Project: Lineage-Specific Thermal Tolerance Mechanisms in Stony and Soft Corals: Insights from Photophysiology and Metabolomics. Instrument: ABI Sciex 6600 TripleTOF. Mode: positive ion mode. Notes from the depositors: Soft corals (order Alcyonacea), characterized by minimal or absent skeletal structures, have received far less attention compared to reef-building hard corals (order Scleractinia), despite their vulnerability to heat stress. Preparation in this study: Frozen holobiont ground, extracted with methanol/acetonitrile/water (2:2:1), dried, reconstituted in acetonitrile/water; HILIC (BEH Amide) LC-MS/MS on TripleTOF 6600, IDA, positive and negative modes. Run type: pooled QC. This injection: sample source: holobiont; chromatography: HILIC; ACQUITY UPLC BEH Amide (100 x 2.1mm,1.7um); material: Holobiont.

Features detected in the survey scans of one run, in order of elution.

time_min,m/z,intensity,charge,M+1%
6.01,192.114,5.2e6,-,-
6.01,200.032,4.7e6,-,-
6.01,132.066,1.7e6,-,-
6.01,91.050,1.5e6,-,-
6.01,173.092,1.4e6,-,-
6.01,136.062,1.2e6,-,-
6.01,154.073,1.1e6,-,-
6.01,425.114,1.1e6,-,-
6.02,126.078,9.2e6,-,-
6.02,118.086,7.2e6,-,-
6.02,100.051,5.6e6,-,-
6.02,190.144,4.8e6,1,18
6.02,112.062,4.6e6,-,-
6.02,177.087,2.8e6,-,-
6.02,90.055,2.1e6,-,-
6.03,147.085,5.6e6,-,-
6.03,192.135,5.0e6,-,-
6.03,127.073,1.9e6,-,-
6.03,144.066,1.8e6,-,-
6.03,160.106,1.7e6,-,-
6.03,101.035,1.4e6,-,-
6.03,177.077,1.3e6,-,-
6.03,161.094,1.2e6,-,-
6.03,112.051,1.1e6,-,-
6.03,199.098,1.1e6,-,-
6.03,473.214,1.1e6,-,-
6.03,112.076,1.1e6,-,-
6.03,116.046,1.1e6,-,-
6.04,98.071,6.4e6,-,-
6.04,171.076,5.7e6,1,9
6.04,275.124,5.1e6,1,18
6.04,96.056,4.1e6,-,-
6.04,193.120,2.7e6,-,-
6.04,160.108,2.6e6,-,-
6.04,303.192,1.8e6,-,-
6.04,186.077,1.6e6,-,-
6.04,160.104,1.5e6,-,-
6.04,182.092,1.3e6,-,-
6.04,384.177,1.3e6,-,-
6.04,235.129,1.1e6,-,-
6.05,99.055,7.4e6,-,-
6.05,665.267,4.3e6,-,-
6.05,117.066,4.2e6,-,-
6.05,359.181,3.7e6,1,24
6.05,188.128,2.8e6,-,-
6.05,540.219,2.4e6,1,35
6.05,120.056,2.3e6,-,-
6.05,158.165,2.1e6,-,-
6.05,85.051,1.5e6,-,-
6.05,319.150,1.4e6,-,-
6.05,175.108,1.3e6,-,-
6.05,97.040,1.2e6,-,-
6.05,166.052,1.2e6,-,-
6.05,116.107,1.2e6,-,-
6.06,186.113,4.4e6,-,-
6.06,204.087,3.7e6,-,-
6.06,131.129,2.4e6,-,-
6.06,383.145,2.2e6,-,-
6.06,297.185,1.9e6,-,-
6.06,85.040,1.8e6,-,-
6.06,433.182,1.3e6,-,-
6.06,127.062,1.2e6,-,-
6.06,447.197,1.1e6,-,-
6.06,404.993,1.1e6,-,-
6.06,146.980,1.1e6,-,-
6.07,134.081,1.4e7,-,-
6.07,184.058,3.5e6,-,-
6.07,125.071,2.7e6,-,-
6.07,216.098,2.5e6,-,-
6.07,163.098,2.2e6,-,-
6.07,161.082,2.1e6,-,-
6.07,164.093,2.0e6,-,-
6.07,187.098,1.6e6,-,-
6.07,144.077,1.6e6,-,-
6.07,250.129,1.5e6,-,-
6.07,126.066,1.4e6,-,-
6.07,189.114,1.4e6,-,-
6.07,178.109,1.3e6,-,-
6.07,144.928,1.2e6,-,-
6.09,83.061,8.1e6,-,-
6.09,126.078,8.1e6,-,-
6.09,170.118,6.1e6,-,-
6.09,110.071,5.5e6,-,-
6.09,97.076,4.5e6,-,-
6.09,222.134,4.2e6,-,-
6.09,204.123,3.7e6,-,-
6.09,136.087,2.1e6,-,-
6.09,201.114,1.5e6,-,-
6.09,176.082,1.2e6,-,-
6.09,185.082,1.2e6,-,-
6.09,139.098,1.1e6,-,-
6.10,229.155,1.3e7,1,11
6.10,203.105,7.7e6,-,-
6.10,184.097,4.1e6,-,-
6.10,142.086,2.4e6,-,-
6.10,415.171,1.5e6,-,-
6.10,179.074,1.3e6,-,-
6.11,206.139,2.2e6,-,-
6.11,701.264,1.1e6,-,-
6.11,172.133,1.1e6,-,-
6.12,246.071,8.6e6,-,-
6.12,328.074,2.8e6,-,-
6.12,286.064,2.7e6,-,-
6.12,562.201,1.8e6,-,-
6.12,104.071,1.7e6,-,-
6.12,258.131,1.4e6,-,-
6.12,196.097,1.4e6,-,-
6.12,180.979,1.3e6,-,-
6.12,687.248,1.0e6,-,-
6.13,189.123,1.3e6,-,-
6.14,1188.597,2.5e6,-,-
6.15,168.946,1.1e7,-,-
6.15,208.939,5.5e6,-,-
6.15,184.133,3.5e6,-,-
6.15,128.946,2.3e6,-,-
6.15,1122.626,2.0e6,-,-
6.15,1144.633,1.2e6,-,-
6.15,660.780,1.2e6,-,-
6.15,128.962,1.1e6,-,-
6.15,807.232,1.1e6,2,61
6.16,711.757,1.2e7,1,15
6.16,822.742,8.0e6,1,10
6.16,182.079,7.4e6,-,-
6.16,826.739,6.0e6,1,19
6.16,1016.659,4.9e6,-,-
6.16,742.756,4.0e6,-,-
6.16,1029.650,3.8e6,-,-
6.16,1018.659,3.6e6,-,-
6.16,700.768,3.5e6,-,-
6.16,912.694,3.4e6,-,-
6.16,358.893,3.0e6,-,-
6.16,214.105,2.5e6,-,-
6.16,762.766,2.5e6,-,-
6.16,275.914,2.5e6,-,-
6.16,815.748,2.4e6,-,-
6.16,132.077,2.2e6,-,-
6.16,804.760,2.1e6,-,-
6.16,1102.630,2.0e6,-,-
6.16,804.730,2.0e6,-,-
6.16,844.725,1.7e6,-,-
6.16,868.731,1.6e6,-,-
6.16,73.197,1.6e6,-,-
6.16,1007.668,1.6e6,-,-
6.16,1037.670,1.5e6,1,103
6.16,908.743,1.5e6,-,-
6.16,985.683,1.4e6,-,-
6.16,924.187,1.3e6,-,-
6.16,977.169,1.2e6,2,103
6.16,354.895,1.2e6,-,-
6.16,384.908,1.1e6,-,-
6.17,241.155,1.4e7,1,16
6.17,634.814,1.4e7,-,-
6.17,625.789,1.3e7,-,-
6.17,678.771,1.2e7,1,9
6.17,650.845,1.2e7,1,14
6.17,674.806,1.1e7,1,29
6.17,976.668,1.0e7,1,12
6.17,817.721,9.5e6,1,11
6.17,837.725,8.4e6,1,14
6.17,594.803,6.1e6,-,-
6.17,806.730,5.8e6,1,11
6.17,859.712,5.7e6,1,13
6.17,77.969,5.3e6,-,-
6.17,845.758,3.1e6,-,-
6.17,866.730,3.0e6,-,-
6.17,1058.671,2.6e6,-,-
6.17,824.760,2.4e6,-,-
6.17,626.291,2.3e6,-,-
6.17,487.843,2.0e6,1,44
6.17,381.878,2.0e6,-,-
6.17,796.241,1.9e6,2,56
6.17,818.224,1.9e6,2,55
6.17,210.957,1.9e6,-,-
6.17,583.811,1.7e6,-,-
6.17,732.256,1.7e6,2,50
6.17,1100.668,1.7e6,-,-
6.17,888.713,1.6e6,-,-
6.17,252.928,1.5e6,-,-
6.17,849.223,1.5e6,2,58
6.17,889.748,1.5e6,-,-
6.17,1164.637,1.4e6,-,-
6.17,241.975,1.4e6,-,-
6.17,700.278,1.2e6,-,-
6.17,84.971,1.2e6,-,-
6.18,620.972,1.6e7,1,13
6.18,515.008,1.5e7,1,16
6.18,692.856,1.5e7,1,12
6.18,740.779,1.4e7,1,9
6.18,708.887,1.4e7,1,13
6.18,578.962,1.2e7,1,19
6.18,750.897,1.2e7,1,20
6.18,716.817,1.2e7,1,12
6.18,774.859,1.1e7,1,15
6.18,726.937,1.1e7,1,14
6.18,732.848,9.0e6,1,24
6.18,699.775,8.2e6,-,-
6.18,731.754,8.0e6,1,10
6.18,684.926,8.0e6,1,17
6.18,795.739,7.3e6,1,15
6.18,784.737,7.0e6,1,11
